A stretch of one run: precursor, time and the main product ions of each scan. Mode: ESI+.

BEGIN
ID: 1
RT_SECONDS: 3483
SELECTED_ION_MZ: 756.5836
m/e  height
95.0855  35
109.1012  33
146.9816  337
184.0729  1000
363.2891  99
364.2921  149
365.2947  79
392.3238  60
551.5452  116
573.4743  44
697.5122  170
END

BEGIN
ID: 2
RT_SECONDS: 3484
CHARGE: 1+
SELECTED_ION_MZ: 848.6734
m/e  height
184.0800  1000
386.1141  50
464.4321  162
465.4343  127
565.4521  58
578.7800  40
606.5320  59
641.8008  86
665.6129  162
666.5322  81
685.3948  38
750.8341  103
786.9221  38
788.4568  54
789.5803  67
820.7205  49
834.8817  44
840.3888  77
END

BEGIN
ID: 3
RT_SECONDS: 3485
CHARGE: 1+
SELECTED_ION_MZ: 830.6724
m/e  height
183.9749  1000
309.1555  83
481.4785  83
489.5437  86
490.3825  374
491.4058  128
492.2396  102
551.2108  64
589.7926  77
645.6732  141
668.5577  96
692.3826  80
771.5238  986
772.6700  219
774.8873  183
788.5627  62
802.5771  88
812.8693  353
END

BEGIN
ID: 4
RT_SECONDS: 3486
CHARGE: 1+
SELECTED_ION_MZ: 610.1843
m/e  height
149.0447  252
167.0552  62
221.0841  369
225.0423  45
239.0948  173
266.9989  53
281.0508  185
283.2629  106
285.0095  461
299.0613  241
344.9761  72
355.0698  1000
400.9844  138
415.0361  92
418.9950  99
END

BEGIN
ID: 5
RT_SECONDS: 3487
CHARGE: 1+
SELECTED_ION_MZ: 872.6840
m/e  height
219.7815  177
310.2551  160
464.3430  1000
465.5187  144
490.3005  275
491.1016  268
492.4370  193
503.1172  119
506.7115  124
590.8482  242
690.6768  114
757.5231  159
810.7834  181
812.5413  299
813.7871  219
844.4928  176
858.0037  150
858.7999  155
END

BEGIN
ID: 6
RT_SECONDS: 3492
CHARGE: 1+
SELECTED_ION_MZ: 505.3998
m/e  height
108.0444  1000
109.1013  225
124.9991  679
163.0149  736
175.8233  196
184.0723  249
281.1405  197
283.3346  192
408.4253  214
421.2737  190
446.2743  737
447.2821  417
449.5142  207
END

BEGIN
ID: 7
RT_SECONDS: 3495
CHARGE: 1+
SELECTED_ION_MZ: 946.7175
m/e  height
264.3103  124
427.2563  180
491.4696  184
492.2883  100
522.4884  118
604.8204  611
622.6400  159
639.7227  106
654.6469  188
763.7059  312
766.6071  117
795.5791  95
800.5603  100
813.2346  310
886.6583  411
887.6060  261
910.7538  208
928.8092  1000
END

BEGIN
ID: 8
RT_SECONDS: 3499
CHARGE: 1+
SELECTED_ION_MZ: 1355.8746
m/e  height
525.4375  316
653.3732  158
769.9542  166
789.7919  149
795.6271  170
819.4968  300
971.8933  183
972.8734  1000
1089.5856  312
1120.9296  173
1137.1522  258
1152.8417  311
1241.3560  250
1256.9148  264
1320.2452  435
1324.1429  272
1325.8710  544
1338.3185  727
END

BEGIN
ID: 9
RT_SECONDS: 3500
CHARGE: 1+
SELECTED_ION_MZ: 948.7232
m/e  height
372.0850  448
387.1213  653
504.3644  961
585.7997  706
659.7040  1000
668.7101  550
765.7301  584
770.6333  430
805.8153  327
823.9615  705
825.8438  435
850.7402  565
888.9323  752
892.5797  668
903.8900  516
909.8275  531
917.0988  492
929.8978  449
END

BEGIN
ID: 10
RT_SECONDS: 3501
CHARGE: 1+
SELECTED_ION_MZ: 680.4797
m/e  height
396.1662  1000
404.7519  328
444.9594  129
557.7987  837
652.1708  237
662.7441  956
664.6458  564
670.1250  204
671.3220  124
END

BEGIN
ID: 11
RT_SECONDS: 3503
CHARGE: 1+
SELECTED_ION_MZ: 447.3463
m/e  height
289.2472  632
309.1836  289
317.2919  278
357.2242  386
390.4056  434
405.0373  139
429.2149  710
430.0018  126
431.2789  1000
END

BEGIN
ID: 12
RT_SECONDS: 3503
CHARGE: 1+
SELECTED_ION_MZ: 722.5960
m/e  height
124.9998  46
184.0730  1000
185.0767  256
186.0774  101
END

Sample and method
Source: Homo sapiens
Mass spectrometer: LTQ Orbitrap Velos
Study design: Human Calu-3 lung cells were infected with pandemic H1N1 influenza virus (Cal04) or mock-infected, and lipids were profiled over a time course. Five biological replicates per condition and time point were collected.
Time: 48 h
Material: cultured lung cells, lipid extract
Extract: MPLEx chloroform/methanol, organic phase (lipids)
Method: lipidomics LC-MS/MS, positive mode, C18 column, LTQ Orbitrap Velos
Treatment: pandemic H1N1 influenza virus (Cal04)
Strain: Calu-3
Title: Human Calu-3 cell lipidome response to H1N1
